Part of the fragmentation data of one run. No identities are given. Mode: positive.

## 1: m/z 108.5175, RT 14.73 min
{106.0149, 40}
{100.0119, 5}
{98.9476, 4}
{98.0140, 100}
{97.0099, 76}
{96.0112, 18}
{95.1155, 4}
{91.9409, 10}
{89.0030, 12}
{88.0043, 80}
{87.0045, 16}
{80.9440, 4}
{79.9955, 6}
{79.9391, 7}
{79.0000, 13}

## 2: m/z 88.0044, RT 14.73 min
{88.0047, 100}
{84.9434, 6}
{84.0014, 8}
{83.9367, 8}
{79.9968, 11}
{78.9988, 6}

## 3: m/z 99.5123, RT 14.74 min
{98.0069, 24}
{97.0096, 100}
{89.0020, 14}
{88.0042, 68}
{83.9970, 4}
{78.9990, 15}

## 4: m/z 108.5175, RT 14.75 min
{107.0141, 9}
{106.0145, 11}
{100.0017, 6}
{98.9540, 10}
{98.9389, 5}
{98.0140, 100}
{97.0098, 43}
{96.0093, 39}
{95.9382, 4}
{91.9378, 4}
{90.0030, 6}
{89.0018, 6}
{88.0285, 6}
{88.0034, 36}
{87.1216, 5}
{87.0037, 30}
{83.9935, 4}
{78.9995, 4}
{77.9984, 8}

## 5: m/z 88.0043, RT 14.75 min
{88.0047, 100}
{84.0044, 29}
{78.9994, 68}
{77.9971, 55}
{77.0011, 14}
{76.0169, 22}
{74.9970, 35}

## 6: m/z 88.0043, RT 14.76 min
{88.0071, 94}
{85.0214, 44}
{85.0056, 55}
{82.9967, 100}
{77.9979, 94}
{76.9345, 49}

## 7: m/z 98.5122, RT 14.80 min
{97.0099, 44}
{96.0098, 83}
{88.0235, 10}
{88.0046, 26}
{87.0042, 100}
{86.0071, 4}
{85.0231, 3}
{82.9968, 8}
{79.0173, 3}
{77.9985, 18}

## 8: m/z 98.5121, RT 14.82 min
{97.0102, 14}
{96.0094, 86}
{88.0050, 6}
{87.0041, 100}
{82.9959, 4}
{77.9988, 20}

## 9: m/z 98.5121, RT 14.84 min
{97.0100, 9}
{96.0094, 83}
{88.0050, 5}
{87.0041, 100}
{82.9975, 3}
{77.9989, 16}

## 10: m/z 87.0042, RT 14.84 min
{87.0042, 100}
{78.0002, 6}
{77.0009, 20}
{75.0103, 24}

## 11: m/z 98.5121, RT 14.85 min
{97.0096, 7}
{96.0095, 74}
{88.0045, 5}
{87.0041, 100}
{82.9965, 4}
{77.9989, 13}

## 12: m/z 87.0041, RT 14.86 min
{87.0044, 100}
{84.0169, 20}
{78.9988, 6}
{77.0013, 28}

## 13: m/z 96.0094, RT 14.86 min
{96.0107, 70}
{94.0130, 47}
{93.0220, 52}
{87.0038, 44}
{86.0863, 48}
{86.0067, 100}
{85.0078, 67}
{84.0147, 42}
{77.9328, 26}

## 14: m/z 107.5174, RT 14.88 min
{105.0371, 7}
{105.0237, 4}
{98.9846, 4}
{97.0119, 6}
{96.0087, 28}
{95.1067, 4}
{95.0117, 56}
{91.9470, 4}
{90.9058, 8}
{89.9402, 3}
{88.9302, 18}
{88.0036, 4}
{87.0043, 40}
{86.0066, 100}
{81.9979, 5}
{77.9986, 22}
{77.0018, 30}
{75.0046, 4}

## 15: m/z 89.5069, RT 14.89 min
{87.0042, 100}
{77.9990, 17}

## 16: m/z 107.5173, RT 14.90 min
{105.0383, 5}
{105.0126, 10}
{104.0172, 15}
{101.9395, 5}
{100.9878, 5}
{99.0412, 4}
{98.0145, 14}
{96.0088, 23}
{95.0111, 73}
{94.9902, 4}
{93.0208, 9}
{89.9487, 3}
{88.9327, 17}
{87.0063, 27}
{86.0053, 100}
{85.9835, 4}
{85.0081, 6}
{81.9974, 13}
{80.9918, 5}
{79.0185, 4}
{77.9968, 6}
{77.0009, 16}

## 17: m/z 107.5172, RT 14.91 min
{105.0392, 28}
{105.0164, 8}
{104.0380, 9}
{104.0183, 10}
{98.0134, 8}
{97.0067, 5}
{96.0097, 18}
{95.0120, 54}
{93.0198, 9}
{90.9475, 6}
{89.9403, 4}
{88.9747, 4}
{88.9322, 12}
{87.0045, 28}
{86.0070, 100}
{84.0145, 6}
{77.9980, 5}
{77.0007, 23}
{76.0079, 5}

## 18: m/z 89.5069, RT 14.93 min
{87.0041, 100}
{77.9990, 15}

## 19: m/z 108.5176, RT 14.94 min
{105.0144, 11}
{98.0138, 4}
{96.0093, 67}
{95.0117, 5}
{87.0040, 100}
{86.0069, 5}
{82.9965, 9}
{77.9992, 17}

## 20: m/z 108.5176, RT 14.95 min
{106.0122, 4}
{99.9488, 11}
{99.0126, 4}
{97.0092, 11}
{96.0093, 35}
{95.0116, 3}
{90.9474, 4}
{88.9315, 6}
{88.0040, 6}
{87.0043, 100}
{86.0065, 10}
{82.9966, 7}
{81.9379, 19}
{78.9997, 4}
{77.9986, 18}

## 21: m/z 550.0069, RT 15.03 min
{545.9536, 6}
{539.5012, 5}
{538.9967, 10}
{538.5033, 65}
{537.9940, 5}
{537.5066, 9}
{529.4937, 7}
{528.9876, 5}
{528.0135, 6}
{527.4969, 19}
{526.9891, 100}
{525.9894, 5}
{520.4960, 5}
{519.0137, 5}
{517.9941, 16}
{508.9668, 7}
{385.9942, 5}
{247.9300, 5}
{166.9417, 6}
{133.9702, 16}
{115.9576, 16}
{113.9660, 4}

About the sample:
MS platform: maXis 4G
Run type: blank
Data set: Nobel twin study blood plasma
Tags: blood, serum, twins, NAFLD, Cirrhosis
Accession: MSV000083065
